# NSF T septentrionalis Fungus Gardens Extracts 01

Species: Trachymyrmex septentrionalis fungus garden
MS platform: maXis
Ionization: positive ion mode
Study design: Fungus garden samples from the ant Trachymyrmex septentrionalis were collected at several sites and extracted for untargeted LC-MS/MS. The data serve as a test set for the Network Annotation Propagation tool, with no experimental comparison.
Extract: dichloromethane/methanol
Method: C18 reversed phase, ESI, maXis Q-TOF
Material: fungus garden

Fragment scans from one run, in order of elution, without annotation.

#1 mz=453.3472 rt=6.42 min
435.1798  19% | 407.2172  11% | 394.1644  9%
372.7470  13% | 364.1375  12% | 337.1104  15%
329.2011  14% | 325.1600  15% | 319.1995  9%
318.9684  12% | 279.2402  30% | 278.1568  9%
218.0790  13% | 200.9605  12% | 200.1237  14%
177.1284  10% | 176.1257  30% | 175.1239  100%

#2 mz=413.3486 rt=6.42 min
413.3523  100% | 411.1021  23% | 396.3276  22%
393.1907  15% | 375.1508  14% | 316.1548  13%
315.1624  13% | 310.1058  15% | 254.1455  14%
249.0915  17% | 248.8654  13% | 239.1667  17%
231.0845  14% | 217.0637  14% | 201.0529  14%
184.0737  19% | 175.1216  30% | 165.0876  13%

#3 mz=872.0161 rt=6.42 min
863.5092  20% | 862.5157  21% | 861.5220  47%
841.5316  20% | 829.9899  22% | 811.4716  26%
810.4673  41% | 712.4204  34% | 711.4008  32%
697.3890  55% | 634.3942  39% | 613.4004  27%
612.4082  49% | 499.2944  27% | 498.2889  100%
413.2408  31% | 300.1536  29% | 280.1676  20%

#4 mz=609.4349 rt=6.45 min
551.9983  14% | 515.1273  13% | 509.4445  24%
490.2449  16% | 486.2930  16% | 478.9539  14%
437.0076  13% | 406.3077  15% | 399.6646  21%
388.1575  13% | 338.2112  14% | 324.2314  100%
319.0365  13% | 279.0623  14% | 228.1410  16%
211.1460  58% | 210.9194  13% | 183.1586  27%

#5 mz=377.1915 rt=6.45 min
375.2376  16% | 339.2451  18% | 339.2134  7%
306.2352  13% | 298.8127  10% | 265.0587  10%
253.9439  15% | 236.1463  19% | 185.1397  20%
184.1330  100%

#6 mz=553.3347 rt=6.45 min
551.2814  14% | 545.9754  13% | 501.2347  13%
443.2014  17% | 418.2666  14% | 401.1350  15%
378.1659  25% | 367.1718  15% | 355.1982  26%
350.1444  14% | 339.2161  16% | 337.2681  13%
331.2113  16% | 256.1279  100% | 246.1535  18%
231.0604  16% | 222.9142  18% | 218.0284  13%

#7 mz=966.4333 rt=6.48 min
966.4304  100% | 922.0076  11% | 907.4110  32%
906.4110  17% | 863.9769  9% | 846.3892  13%
824.4427  9% | 745.6304  8% | 669.0953  9%
582.1369  8% | 557.1660  10% | 544.1962  10%
483.2971  8% | 469.2592  8% | 431.4124  8%
364.9969  9% | 345.2349  8% | 284.1540  8%

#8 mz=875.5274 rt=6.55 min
873.4844  26% | 842.5112  37% | 841.5118  45%
826.4919  23% | 825.5054  24% | 824.4869  49%
725.4184  100% | 711.3971  28% | 612.4148  57%
610.3602  44% | 513.3066  39% | 512.3069  100%
509.3096  28% | 498.2946  74% | 414.2371  27%
413.2405  38% | 381.2469  42% | 184.0724  37%

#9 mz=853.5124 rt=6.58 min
826.5203  21% | 825.5250  38% | 809.0063  18%
808.0030  81% | 797.4537  18% | 796.4567  45%
698.3916  39% | 697.3886  100% | 613.4118  19%
612.4046  66% | 595.3605  25% | 594.3635  47%
509.3080  37% | 485.2799  18% | 484.2757  88%
399.2241  35% | 381.2466  25% | 296.1983  22%

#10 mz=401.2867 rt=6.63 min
401.2859  100% | 385.0430  8% | 381.2546  6%
346.1779  6% | 343.1308  10% | 333.2483  7%
322.2763  8% | 311.2633  5% | 296.2880  6%
287.1155  7% | 287.0723  20% | 283.1035  6%
277.1556  7% | 258.0591  5% | 227.0420  8%
224.0807  6% | 216.8643  8% | 206.0153  7%

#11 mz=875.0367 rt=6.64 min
840.5315  31% | 839.5334  37% | 825.4911  30%
824.4852  30% | 739.4447  18% | 736.4299  20%
725.4240  23% | 711.4061  53% | 626.4216  18%
613.4219  25% | 612.4005  62% | 608.3744  37%
512.3068  29% | 499.2977  17% | 498.2925  100%
413.2412  30% | 381.2505  33% | 296.1973  16%

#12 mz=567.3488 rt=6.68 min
547.3145  3% | 535.8387  5% | 451.1539  6%
392.8406  3% | 371.2086  4% | 370.2226  4%
369.2118  21% | 340.0999  4% | 329.1978  6%
324.2001  3% | 290.0858  4% | 257.1313  10%
256.1290  100% | 242.1480  5% | 237.1495  6%
219.1719  4% | 214.1529  3% | 197.1194  4%

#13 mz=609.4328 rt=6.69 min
607.8615  74% | 607.3648  100% | 598.8654  22%
598.3552  44% | 493.7912  14% | 493.2922  25%
464.7686  7% | 464.2701  9% | 450.7630  21%
409.2810  16% | 394.2219  11% | 381.2517  10%
325.2332  12% | 324.2293  65% | 323.2443  8%
296.1951  13% | 211.1418  49% | 183.1476  18%

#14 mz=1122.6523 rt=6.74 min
1122.6412  9% | 952.5432  10% | 896.5249  38%
895.5220  100% | 811.4769  14% | 810.4719  56%
713.4114  14% | 712.4077  28% | 711.4134  60%
612.3323  8% | 573.2156  8% | 540.3113  8%
499.3028  18% | 498.2943  41% | 485.2920  8%
484.2719  9% | 413.2339  8% | 286.1414  8%

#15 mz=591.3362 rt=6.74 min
577.1393  27% | 482.2893  25% | 440.2856  15%
416.7247  17% | 411.2842  24% | 410.2809  34%
409.2796  40% | 369.2124  100% | 325.2297  24%
324.2308  85% | 311.2097  15% | 286.1362  33%
282.1517  18% | 268.1337  23% | 256.1308  90%
211.1446  43% | 201.1555  15% | 197.0904  18%

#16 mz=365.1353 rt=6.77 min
365.1346  100% | 328.0654  10% | 315.0057  8%
311.1936  12% | 310.1729  12% | 296.1914  8%
284.2958  11% | 248.1264  7% | 245.1167  11%
243.1830  11% | 243.0979  16% | 242.0980  19%
235.1188  7% | 234.1103  9% | 224.0866  9%
203.0471  7% | 196.8558  8% | 193.0846  8%

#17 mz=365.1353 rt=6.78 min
365.1334  100% | 337.2132  15% | 325.2007  13%
296.9239  12% | 288.1695  10% | 284.2967  10%
268.1702  12% | 243.0936  10% | 242.1023  26%
240.9021  10% | 236.1292  12% | 234.1144  17%
234.0776  11% | 223.2430  10% | 211.0248  11%
204.0597  10% | 203.0665  13% | 184.0700  11%

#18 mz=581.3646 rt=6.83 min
540.3091  7% | 496.3196  8% | 455.2748  8%
420.8674  7% | 413.2337  7% | 383.2459  11%
383.2183  10% | 355.2380  8% | 340.1397  7%
337.2066  7% | 301.2101  7% | 300.1489  9%
296.1993  16% | 283.1918  8% | 271.1500  14%
270.1442  100% | 242.1521  9% | 211.1428  13%

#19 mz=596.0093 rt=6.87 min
574.3300  18% | 496.3039  27% | 413.2421  21%
409.2781  36% | 383.2249  47% | 369.2115  46%
325.2288  16% | 324.2303  100% | 300.1526  72%
282.1423  53% | 270.1417  38% | 256.1249  17%
254.1497  25% | 215.1829  20% | 215.1008  17%
211.1422  27% | 201.1563  16% | 183.1499  22%

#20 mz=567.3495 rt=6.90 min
370.2158  4% | 369.2175  22% | 355.2336  3%
310.2101  2% | 258.1301  2% | 257.1311  13%
256.1288  100% | 242.1508  4% | 228.1318  3%
214.1530  5% | 173.0965  3%

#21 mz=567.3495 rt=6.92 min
370.2081  3% | 369.2096  18% | 342.2180  2%
341.2138  3% | 325.1776  3% | 324.1972  5%
323.2126  2% | 258.1335  2% | 257.1305  11%
256.1276  100% | 242.1509  3% | 228.1306  2%
211.0814  2% | 199.1796  4% | 199.0518  2%

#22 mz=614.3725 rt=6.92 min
614.3716  100% | 612.4036  5% | 605.8787  2%
605.3708  9% | 510.3119  2% | 509.3049  4%
493.2917  5% | 464.2777  2% | 409.2932  2%
382.2444  2% | 381.2501  7% | 369.2190  2%
327.2050  2% | 296.1945  6% | 256.1361  2%
215.1763  2% | 215.1334  2% | 211.1424  2%

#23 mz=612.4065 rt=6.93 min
605.8697  10% | 605.3669  20% | 594.3893  10%
509.3160  8% | 493.2886  19% | 464.2685  9%
450.7607  9% | 409.2856  10% | 394.2201  10%
383.2578  8% | 382.2522  12% | 381.2475  43%
353.2555  16% | 335.1281  9% | 297.1986  17%
296.1959  100% | 211.1427  61% | 183.1469  23%

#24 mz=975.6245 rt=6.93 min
896.5068  8% | 894.3764  8% | 653.4324  11%
624.2228  9% | 616.0817  8% | 614.3625  9%
568.3544  10% | 567.3495  73% | 503.5288  8%
483.2973  23% | 482.2929  100% | 409.2780  11%
370.2147  19% | 369.2121  68% | 324.2251  14%
300.1506  16% | 256.1325  22% | 239.1234  7%

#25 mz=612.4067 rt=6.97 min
606.3808  19% | 605.8787  41% | 605.3707  25%
493.2940  37% | 464.7777  15% | 455.2606  11%
450.7571  10% | 408.2459  11% | 394.2254  14%
382.2481  21% | 381.2513  31% | 369.2134  14%
324.2301  11% | 297.2024  19% | 296.1971  100%
212.1486  10% | 211.1436  24% | 183.1531  10%

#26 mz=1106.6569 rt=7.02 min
1048.0504  13% | 982.4025  15% | 880.5287  68%
879.5300  100% | 849.7615  14% | 848.1990  14%
795.4777  24% | 794.4782  42% | 696.4051  30%
695.4118  95% | 682.6359  14% | 632.5693  13%
611.3490  14% | 537.5075  15% | 483.2946  66%
482.2939  47% | 439.1575  14% | 284.1645  14%

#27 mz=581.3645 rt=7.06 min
522.2924  7% | 484.2750  7% | 479.3277  9%
421.2777  7% | 399.2206  7% | 384.2309  20%
383.2288  23% | 382.1496  8% | 381.2463  12%
368.1995  7% | 355.2240  8% | 337.2160  17%
327.1994  10% | 296.1987  9% | 281.8303  7%
271.1466  13% | 270.1438  100% | 214.1543  16%

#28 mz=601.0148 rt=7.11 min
531.7964  14% | 531.2972  15% | 497.3145  17%
496.3168  48% | 413.2392  37% | 409.2779  71%
383.2279  92% | 355.2322  26% | 324.2288  100%
300.1540  91% | 282.1467  43% | 270.1460  80%
264.1305  17% | 254.1465  40% | 215.1761  37%
212.1464  17% | 211.1429  22% | 197.0881  20%

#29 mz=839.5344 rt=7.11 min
811.8227  29% | 807.9746  20% | 780.4291  21%
773.5710  23% | 772.5730  20% | 756.0230  20%
745.4950  22% | 731.4771  19% | 667.4718  20%
650.4676  27% | 602.8779  20% | 575.5057  21%
528.2037  38% | 527.1993  100% | 504.3465  18%
368.1753  27% | 325.2661  20% | 296.1920  18%

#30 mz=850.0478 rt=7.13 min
848.4449  3% | 815.3912  3% | 810.0056  5%
808.9985  13% | 807.9972  100% | 758.1346  3%
675.9684  5% | 662.4052  4% | 657.8582  3%
598.6503  3% | 564.9654  3% | 546.1950  3%
538.3627  3% | 486.2643  4% | 465.2339  4%
436.0829  3% | 390.1624  3% | 184.0707  10%

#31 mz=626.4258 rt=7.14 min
624.9113  31% | 624.3911  38% | 608.6816  27%
603.3245  20% | 538.3441  19% | 509.3113  28%
448.3050  18% | 422.0225  21% | 381.2496  34%
346.1671  19% | 325.2432  19% | 324.2253  26%
296.1927  100% | 291.0061  18% | 236.1512  19%
235.1248  19% | 211.1434  75% | 184.0715  21%

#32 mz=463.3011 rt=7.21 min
463.3038  100% | 461.2609  4% | 448.2909  9%
447.2836  10% | 409.2849  4% | 405.2359  5%
393.1939  3% | 389.2329  4% | 385.1775  3%
369.1830  4% | 297.1530  3% | 296.1427  3%
283.1281  3% | 282.1202  14% | 281.1195  5%
267.0952  5% | 236.1374  4% | 191.1048  3%

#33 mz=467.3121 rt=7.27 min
467.3099  100% | 465.2913  4% | 449.1928  3%
431.2858  4% | 419.1037  6% | 412.3521  3%
407.2179  4% | 395.2876  6% | 383.2783  3%
371.7218  7% | 367.1794  3% | 323.1808  3%
303.1386  4% | 302.2083  4% | 277.1792  5%
263.1669  4% | 255.0873  6% | 223.0122  5%

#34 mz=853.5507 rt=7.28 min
836.5947  7% | 808.9990  32% | 807.9975  100%
795.5120  7% | 795.4696  16% | 792.4486  8%
672.4894  12% | 671.4854  10% | 614.9361  7%
580.5444  7% | 576.5181  7% | 557.2065  7%
548.0511  6% | 503.0513  7% | 502.3253  9%
501.1452  7% | 437.1982  7% | 184.0683  7%

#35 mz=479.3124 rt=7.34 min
479.3123  100% | 474.3820  3% | 464.2794  4%
461.1885  5% | 450.2751  3% | 398.1305  4%
389.1317  4% | 370.1569  3% | 336.7501  4%
282.8824  4% | 272.1272  4% | 271.9083  4%
262.1353  4% | 259.0935  5% | 248.9904  5%
245.1078  5% | 244.1503  4% | 221.0641  4%

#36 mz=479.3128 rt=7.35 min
479.3137  100% | 463.1689  6% | 448.2889  6%
447.2816  8% | 443.8018  5% | 433.2722  6%
407.2097  7% | 333.1938  6% | 322.2383  5%
310.1544  5% | 310.1188  7% | 308.8886  6%
307.2037  7% | 264.1514  6% | 263.1209  9%
249.1473  5% | 233.1979  6% | 225.0133  5%

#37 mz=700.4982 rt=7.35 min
700.4949  100% | 697.4539  5% | 682.5024  5%
603.5276  6% | 586.9283  5% | 563.5026  10%
507.2833  8% | 475.3772  9% | 474.3814  29%
463.2651  7% | 462.2654  13% | 456.3693  8%
444.2608  6% | 339.2856  5% | 305.1745  5%
295.1466  5% | 265.1612  4% | 233.2223  5%

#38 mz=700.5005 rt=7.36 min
700.5006  100% | 698.4861  5% | 697.4734  6%
682.4949  8% | 582.1696  6% | 563.5106  24%
539.2806  6% | 475.3884  9% | 474.3760  25%
464.2635  7% | 462.2728  11% | 460.2506  5%
456.3601  6% | 451.2480  7% | 444.2603  6%
434.2946  6% | 391.2106  6% | 184.0816  12%

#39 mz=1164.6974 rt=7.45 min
1080.6772  12% | 1079.6825  21% | 924.5599  30%
923.5568  54% | 894.4745  12% | 867.3588  11%
839.5070  23% | 838.4962  67% | 815.0040  11%
740.4246  43% | 739.4308  61% | 585.1547  11%
578.5121  15% | 543.2472  13% | 513.3108  16%
512.3076  100% | 475.2203  11% | 271.2051  11%

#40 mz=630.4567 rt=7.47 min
630.4572  100% | 627.4589  13% | 612.4360  12%
589.3600  10% | 475.3836  14% | 474.3767  53%
396.2306  8% | 392.2298  15% | 361.2360  16%
359.2345  8% | 339.2956  9% | 331.1250  8%
318.2010  9% | 309.1731  8% | 274.1234  9%
265.2504  8% | 254.1290  9% | 236.1504  9%

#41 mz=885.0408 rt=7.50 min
883.4329  54% | 875.5315  32% | 853.5484  47%
824.4853  32% | 725.4166  100% | 709.4265  61%
634.3866  26% | 623.3947  26% | 622.3837  42%
613.4080  29% | 612.4032  72% | 498.2930  91%
497.3169  29% | 496.3080  57% | 413.2398  40%
397.2419  34% | 381.2471  37% | 300.1511  27%

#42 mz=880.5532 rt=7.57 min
854.5500  22% | 853.5463  43% | 822.5065  20%
736.4336  15% | 724.4363  17% | 723.4396  58%
627.4329  21% | 626.4235  45% | 612.3986  19%
609.3826  16% | 608.3766  27% | 523.3206  19%
509.3095  17% | 497.3124  39% | 496.3149  100%
398.2405  24% | 397.2451  46% | 284.1595  20%

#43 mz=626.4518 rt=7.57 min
585.1006  13% | 501.1801  12% | 473.3667  29%
472.3572  100% | 459.1154  10% | 454.3500  42%
408.2324  12% | 391.2471  18% | 390.2454  55%
382.2513  17% | 372.2369  44% | 343.1328  12%
337.1365  10% | 296.1954  51% | 250.9630  11%
236.1583  25% | 216.1683  11% | 211.1424  30%

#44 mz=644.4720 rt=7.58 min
644.4711  100% | 642.5016  2% | 627.4581  5%
626.4609  11% | 561.3870  3% | 536.3885  2%
475.3818  7% | 474.3756  50% | 456.3680  10%
411.1821  2% | 408.2370  2% | 407.2514  5%
406.2427  25% | 389.2349  4% | 388.2295  9%
370.2281  2% | 236.1483  8% | 223.0628  2%

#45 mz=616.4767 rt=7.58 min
616.4763  100% | 614.3820  8% | 577.9791  4%
528.3905  5% | 475.3791  14% | 474.3826  38%
456.3666  7% | 453.8109  3% | 446.3537  3%
388.2211  3% | 379.2127  3% | 378.2455  36%
360.2356  8% | 334.2264  3% | 311.2907  3%
286.9419  4% | 236.1493  9% | 218.1447  4%

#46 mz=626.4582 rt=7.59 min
626.4612  100% | 623.0564  3% | 608.6020  5%
473.3646  16% | 472.3606  33% | 437.1980  4%
390.2509  16% | 383.1954  4% | 374.2452  4%
373.2319  5% | 372.2387  7% | 355.7026  4%
340.2598  3% | 283.2683  4% | 263.1807  4%
236.1550  5% | 211.1391  6% | 198.9781  4%

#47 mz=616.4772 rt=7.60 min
616.4787  100% | 614.3602  10% | 614.3085  5%
551.0464  5% | 475.3791  18% | 474.3812  35%
456.3888  13% | 378.2495  17% | 360.2321  13%
355.2444  5% | 336.7769  7% | 318.8768  7%
297.1936  7% | 296.1943  7% | 262.1840  8%
261.9515  5% | 236.1465  18% | 230.1531  5%

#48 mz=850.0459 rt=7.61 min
809.0038  16% | 808.0019  100% | 759.4644  3%
675.9773  4% | 601.3821  3% | 590.4825  4%
589.4579  3% | 586.4299  4% | 558.2982  3%
541.3765  3% | 523.4583  4% | 417.1645  3%
294.0892  3% | 277.2148  3% | 266.2518  3%
253.1786  3% | 185.0768  7% | 184.0735  28%

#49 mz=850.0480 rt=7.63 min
848.5242  4% | 829.5665  3% | 810.0029  5%
809.0154  18% | 807.9974  100% | 741.4554  5%
723.4400  5% | 695.9850  4% | 665.3734  3%
613.4710  4% | 598.3632  4% | 557.2952  5%
550.4765  5% | 462.2745  4% | 447.2339  5%
443.2778  3% | 185.0785  17% | 184.0724  76%

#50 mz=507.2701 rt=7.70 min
507.2698  100% | 504.2978  1% | 495.2267  2%
477.3544  2% | 475.3773  2% | 400.8123  2%
375.0140  2% | 322.1564  2% | 317.1702  2%
301.1509  2% | 249.1153  13% | 236.0354  1%
208.1769  2% | 197.0950  2% | 187.0859  3%
184.0746  2% | 180.1431  3% | 177.1017  2%

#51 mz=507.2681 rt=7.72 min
507.2710  100% | 489.3001  6% | 453.0635  8%
427.3409  6% | 413.9183  7% | 402.1656  7%
383.1581  7% | 376.1442  8% | 366.0587  6%
336.1759  8% | 277.1406  8% | 267.9507  11%
249.1162  11% | 222.1556  6% | 202.0278  12%
191.0655  8% | 187.1515  6% | 184.0708  6%

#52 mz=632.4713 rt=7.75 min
632.4776  43% | 630.3592  16% | 584.4381  13%
571.4458  12% | 570.4362  20% | 543.4066  13%
542.4054  31% | 529.3909  46% | 528.3860  100%
474.3773  48% | 472.3597  29% | 454.2812  11%
416.2741  13% | 332.2355  11% | 330.2281  46%
290.1606  20% | 274.1565  13% | 228.1679  13%

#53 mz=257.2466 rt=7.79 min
230.1920  34% | 187.1464  100% | 184.8319  94%

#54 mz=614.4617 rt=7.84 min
614.4608  100% | 611.3372  4% | 557.3607  6%
475.3867  16% | 474.3763  70% | 456.3698  6%
448.1248  5% | 444.2729  5% | 412.3745  6%
408.2321  4% | 394.0963  6% | 376.2342  35%
360.2253  5% | 358.2190  8% | 354.7285  6%
311.2578  4% | 236.1483  13% | 211.1507  5%

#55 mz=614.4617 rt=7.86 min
614.4644  100% | 556.4135  2% | 506.3639  2%
500.1057  2% | 476.3799  2% | 475.3763  12%
474.3780  45% | 457.3665  2% | 456.3742  7%
377.2389  9% | 376.2342  24% | 358.2218  7%
288.1598  2% | 271.1626  2% | 237.1526  4%
236.1478  15% | 210.9694  2% | 181.9472  2%

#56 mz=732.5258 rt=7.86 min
732.5213  14% | 729.4624  8% | 631.4883  8%
629.4832  39% | 628.4749  100% | 592.5501  10%
590.5179  29% | 589.5228  34% | 563.5023  18%
549.4768  13% | 474.3774  12% | 434.1669  8%
372.2367  13% | 348.1852  7% | 320.1980  9%
295.2834  16% | 249.2241  7% | 184.0731  30%

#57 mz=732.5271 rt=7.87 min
732.5357  25% | 730.5307  15% | 645.4230  16%
629.4842  46% | 628.4829  100% | 592.5413  12%
591.5347  18% | 590.6006  11% | 590.5255  35%
589.5130  49% | 564.5078  16% | 563.5045  45%
474.3795  37% | 382.2498  16% | 265.2605  16%
220.2194  11% | 208.0945  19% | 184.0831  16%

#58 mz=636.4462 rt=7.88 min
633.4573  10% | 624.9514  8% | 618.2856  8%
583.2591  20% | 562.4017  18% | 550.3802  20%
549.3727  100% | 501.1331  9% | 481.3915  8%
379.2209  10% | 377.0898  11% | 353.1851  11%
337.1590  8% | 295.1202  8% | 261.1712  12%
231.0836  14% | 221.1106  9% | 184.0696  11%

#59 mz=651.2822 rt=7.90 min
651.2815  56% | 649.3662  42% | 634.2784  71%
633.2744  100% | 596.2169  24% | 595.2137  45%
578.2085  28% | 577.2023  100% | 539.1620  41%
521.1466  68% | 498.3687  25% | 472.2939  25%
465.0894  19% | 449.1465  25% | 445.1123  34%
389.0539  56% | 227.0441  24% | 204.1064  19%

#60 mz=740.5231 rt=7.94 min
740.5137  58% | 737.4850  22% | 736.5232  21%
698.4780  26% | 697.4793  37% | 603.5309  93%
600.4998  29% | 599.5013  100% | 578.5142  28%
577.5174  85% | 565.5035  33% | 563.5023  19%
551.5035  20% | 550.4869  52% | 549.4823  53%
477.2352  19% | 195.0047  35% | 184.0749  27%

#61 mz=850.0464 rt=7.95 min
846.5868  8% | 809.0064  20% | 808.4189  5%
808.2409  6% | 808.0047  100% | 794.5062  5%
754.9351  5% | 720.4283  5% | 674.4581  5%
667.4514  6% | 634.8248  5% | 501.3340  6%
363.0526  6% | 344.9768  5% | 259.2109  4%
228.1396  4% | 213.1747  4% | 184.0727  25%

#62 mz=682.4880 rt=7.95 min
682.4858  100% | 679.4849  12% | 567.5377  7%
561.3522  7% | 474.3752  28% | 472.3677  7%
457.3763  9% | 444.2606  7% | 420.2601  11%
411.3504  7% | 385.3047  13% | 380.3157  7%
365.3139  11% | 350.2714  7% | 339.2979  9%
319.2310  7% | 185.0987  7% | 184.0742  10%

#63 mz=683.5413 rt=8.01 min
681.6113  16% | 681.4346  20% | 652.4790  15%
650.4555  18% | 511.2950  15% | 499.3868  20%
498.3840  51% | 475.3824  14% | 474.3813  37%
444.2556  22% | 426.2545  14% | 420.2577  24%
403.3168  15% | 355.2765  21% | 354.2666  14%
353.2670  100% | 221.1284  15% | 221.1109  18%

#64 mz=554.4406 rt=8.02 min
552.9233  4% | 551.3179  4% | 441.3300  5%
389.1972  4% | 367.3309  11% | 354.3325  5%
342.3320  12% | 341.3289  6% | 340.3222  100%
318.1402  4% | 284.2677  11% | 283.2628  23%
283.2338  5% | 259.1885  4% | 255.1608  8%
218.1365  5% | 209.0792  6% | 181.0093  4%

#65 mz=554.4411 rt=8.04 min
552.7851  5% | 552.3647  5% | 459.2866  6%
377.1314  4% | 366.3433  8% | 366.0937  5%
343.3372  4% | 341.3231  22% | 340.3200  100%
339.2112  4% | 332.2338  4% | 298.1994  5%
283.2638  31% | 248.1510  5% | 239.2361  6%
231.1211  4% | 209.0123  4% | 199.1506  4%

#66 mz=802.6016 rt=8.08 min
802.6060  45% | 800.5667  23% | 785.5803  26%
768.5964  25% | 750.5847  40% | 748.5615  32%
684.5116  49% | 668.5009  29% | 654.4879  46%
629.4783  34% | 628.4691  70% | 528.3859  28%
474.3775  37% | 456.4007  24% | 390.2478  22%
236.1455  23% | 185.0786  40% | 184.0708  100%

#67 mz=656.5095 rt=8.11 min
654.4924  100% | 640.5131  13% | 639.5031  41%
638.4984  98% | 627.3602  11% | 565.3934  12%
475.3768  24% | 474.3789  88% | 456.3621  11%
426.2449  10% | 418.2750  16% | 401.2699  12%
400.2694  12% | 390.2635  15% | 377.1531  12%
352.2834  11% | 237.1599  14% | 236.1518  35%

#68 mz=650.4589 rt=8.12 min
650.4565  9% | 648.4448  2% | 597.2331  5%
591.3832  6% | 577.4211  4% | 576.4214  10%
565.3976  7% | 564.3918  32% | 563.3926  100%
548.4185  2% | 547.3943  7% | 390.2482  2%
307.1529  2% | 249.1025  3% | 195.0998  2%

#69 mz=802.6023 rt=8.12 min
802.6093  92% | 800.5787  21% | 785.5938  20%
784.5946  35% | 768.5733  14% | 750.5849  20%
719.5005  24% | 715.5215  27% | 714.5117  21%
696.5015  21% | 684.5021  22% | 629.4819  23%
628.4752  100% | 475.3860  14% | 474.3756  36%
456.3694  21% | 390.2437  17% | 184.0751  31%

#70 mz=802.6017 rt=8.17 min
802.6070  100% | 784.5898  42% | 766.5751  23%
750.5970  29% | 749.5675  21% | 716.5199  20%
715.5219  43% | 714.5104  100% | 696.4987  31%
668.5103  25% | 666.4876  34% | 629.4799  29%
628.4771  67% | 475.3790  25% | 474.3806  59%
472.3569  26% | 376.3176  19% | 184.0715  40%

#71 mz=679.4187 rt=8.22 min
679.4174  100% | 657.3550  5% | 578.5300  6%
563.4976  4% | 537.4838  7% | 498.3893  4%
423.3675  4% | 412.3543  3% | 397.3447  5%
383.3262  5% | 380.3149  6% | 365.3217  9%
313.2751  3% | 267.1183  6% | 261.2546  4%
237.2191  4% | 220.1190  4% | 216.0630  3%

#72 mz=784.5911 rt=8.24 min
784.5954  100% | 782.6064  6% | 776.2775  4%
767.5836  6% | 766.6136  6% | 766.5849  8%
750.5926  5% | 748.5636  19% | 700.4835  4%
699.4674  5% | 666.5004  5% | 628.4794  4%
546.3578  6% | 523.5218  4% | 522.5223  6%
474.3788  20% | 456.3626  6% | 184.0710  21%

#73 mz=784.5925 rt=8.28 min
784.5901  100% | 782.6008  5% | 768.5908  4%
767.5798  5% | 766.5857  10% | 748.5707  12%
699.4707  4% | 668.5098  3% | 666.4909  4%
629.4784  4% | 628.4802  5% | 546.3586  3%
528.3565  4% | 475.3742  4% | 474.3766  27%
456.3718  5% | 428.2664  3% | 184.0723  20%

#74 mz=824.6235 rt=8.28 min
824.6320  18% | 806.6245  15% | 792.6061  17%
789.6095  19% | 788.5995  25% | 776.5906  15%
775.5922  56% | 774.5901  100% | 762.4952  19%
757.5753  17% | 756.5780  32% | 707.5213  16%
706.5226  47% | 654.4812  14% | 653.4830  19%
652.4796  61% | 512.3550  14% | 498.3752  21%
